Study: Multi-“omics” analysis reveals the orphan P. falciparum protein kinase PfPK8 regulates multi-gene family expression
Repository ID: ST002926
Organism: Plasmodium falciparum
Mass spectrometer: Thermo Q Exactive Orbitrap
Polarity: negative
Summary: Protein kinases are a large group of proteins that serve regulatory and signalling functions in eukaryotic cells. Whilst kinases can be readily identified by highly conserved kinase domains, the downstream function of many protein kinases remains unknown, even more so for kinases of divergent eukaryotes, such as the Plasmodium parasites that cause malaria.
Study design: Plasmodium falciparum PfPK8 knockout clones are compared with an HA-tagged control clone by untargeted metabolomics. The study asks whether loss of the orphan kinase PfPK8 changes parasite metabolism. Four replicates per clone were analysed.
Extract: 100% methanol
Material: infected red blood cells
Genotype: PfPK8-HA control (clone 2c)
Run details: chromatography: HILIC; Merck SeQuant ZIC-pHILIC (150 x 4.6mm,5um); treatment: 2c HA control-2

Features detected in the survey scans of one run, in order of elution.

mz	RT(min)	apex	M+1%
261.137	28.60	8.4e4	-
170.155	28.60	7.6e4	-
155.071	28.60	7.4e4	-
198.059	28.62	2.2e5	-
271.166	28.62	1.3e5	-
256.167	28.62	1.3e5	-
114.927	28.62	5.6e4	-
762.482	28.63	1.9e5	-
401.256	28.63	1.3e5	-
225.170	28.63	7.7e4	-
461.250	28.63	6.2e4	-
378.265	28.63	5.1e4	-
713.474	28.65	3.9e5	-
989.672	28.65	1.3e5	-
223.145	28.65	7.7e4	-
213.151	28.65	7.1e4	-
112.978	28.66	4.5e5	-
513.249	28.66	1.6e5	-
715.466	28.68	2.0e5	-
340.224	28.68	6.1e4	-
255.189	28.69	7.3e4	-
127.897	28.71	8.3e4	-
699.479	28.73	4.1e5	52
112.993	28.73	4.1e5	-
255.261	28.73	3.7e5	-
451.394	28.73	2.4e5	-
225.184	28.73	1.1e5	-
739.636	28.73	9.6e4	-
451.276	28.74	1.4e5	-
551.285	28.74	8.3e4	-
199.146	28.74	6.1e4	-
99.045	28.76	7.4e4	-
327.229	28.76	6.5e4	-
778.457	28.76	5.8e4	-
775.473	28.77	6.6e4	-
261.137	28.77	5.9e4	-
451.227	28.77	5.4e4	-
227.177	28.79	2.2e5	-
255.204	28.79	1.6e5	-
451.412	28.79	1.2e5	-
677.376	28.79	1.1e5	-
297.218	28.79	8.9e4	-
549.305	28.79	5.6e4	-
149.082	28.79	5.5e4	-
513.248	28.81	6.8e4	-
783.462	28.81	6.3e4	-
225.180	28.81	5.4e4	-
473.311	28.82	3.6e5	28
761.480	28.82	3.2e5	-
677.623	28.82	6.6e4	-
225.115	28.84	1.0e5	-
113.000	28.84	8.9e4	-
763.491	28.84	5.6e4	-
340.261	28.84	4.7e4	-
535.312	28.85	9.9e4	54
225.137	28.85	7.6e4	-
495.291	28.87	5.2e4	-
288.156	28.87	5.1e4	-
716.465	28.88	5.2e4	-
799.437	28.88	4.9e4	69
194.869	28.90	5.1e4	-
132.868	28.90	4.7e4	-
745.560	28.92	9.4e4	35
227.130	28.92	6.9e4	-
221.800	28.92	4.7e4	-
163.113	28.97	7.2e4	-
205.832	28.97	5.1e4	-
149.097	28.98	5.1e4	-
163.051	29.03	1.6e5	10
112.994	29.05	3.0e5	-
229.109	29.05	3.0e5	-
112.977	29.10	2.9e5	-
112.996	29.10	1.9e5	-
230.113	29.10	4.7e4	-
214.118	29.13	6.0e4	-
120.046	29.13	5.7e4	-
225.796	29.13	5.1e4	-
223.798	29.15	8.8e4	-
216.830	29.15	7.3e4	-
134.865	29.15	5.3e4	-
112.994	29.16	3.2e5	-
213.115	29.20	4.7e5	-
112.979	29.30	2.1e5	-
113.000	29.36	5.4e4	-
93.034	29.43	1.4e5	6
112.999	29.56	7.2e4	-
132.868	29.57	5.2e4	-
150.002	29.66	8.2e4	-
255.261	29.72	5.5e4	-
96.970	29.75	1.4e5	-
112.977	29.91	2.7e5	-
112.996	29.91	1.6e5	-
112.994	30.04	2.3e5	-
113.000	30.06	4.8e4	-
112.972	30.17	8.4e4	-
112.977	30.21	2.3e5	-
112.996	30.23	1.4e5	-
112.999	30.23	7.2e4	-
112.994	30.28	2.9e5	-
149.018	30.28	6.7e4	-
227.225	30.34	5.9e4	-
112.977	30.66	2.6e5	-
112.994	30.73	2.1e5	-
101.061	30.76	1.7e5	-
112.977	30.78	2.6e5	-
227.178	30.84	6.1e4	-
112.993	30.91	2.7e5	-
227.225	30.91	5.6e4	-
101.061	31.01	1.6e5	6
112.977	31.28	3.1e5	-
112.997	31.35	1.7e5	-
112.995	31.41	2.7e5	-
112.999	31.44	5.7e4	-
112.994	31.48	2.5e5	-
112.972	31.48	6.2e4	-
112.977	31.73	3.0e5	-
112.977	31.78	2.9e5	-
112.979	31.86	1.9e5	-
112.972	31.96	6.0e4	-
